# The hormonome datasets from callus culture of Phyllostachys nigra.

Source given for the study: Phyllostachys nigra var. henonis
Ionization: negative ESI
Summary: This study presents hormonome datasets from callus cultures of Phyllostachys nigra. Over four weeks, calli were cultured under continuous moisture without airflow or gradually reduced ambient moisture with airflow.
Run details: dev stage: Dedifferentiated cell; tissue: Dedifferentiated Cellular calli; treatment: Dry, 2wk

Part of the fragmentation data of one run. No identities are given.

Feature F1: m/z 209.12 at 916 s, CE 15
[60.02, 100%]; [209.08, 59%]; [124.04, 43%]
[209.12, 35%]; [92.68, 32%]; [59.01, 24%]
[123.33, 16%]; [107.69, 15%]; [65.48, 14%]
[66.76, 14%]

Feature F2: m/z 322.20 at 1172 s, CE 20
[322.20, 100%]; [92.68, 58%]; [322.17, 35%]
[192.14, 24%]; [94.31, 23%]; [195.68, 23%]
[99.93, 20%]; [152.97, 20%]; [249.77, 19%]
[105.51, 18%]; [94.79, 18%]; [53.68, 15%]
[50.30, 15%]; [50.71, 15%]
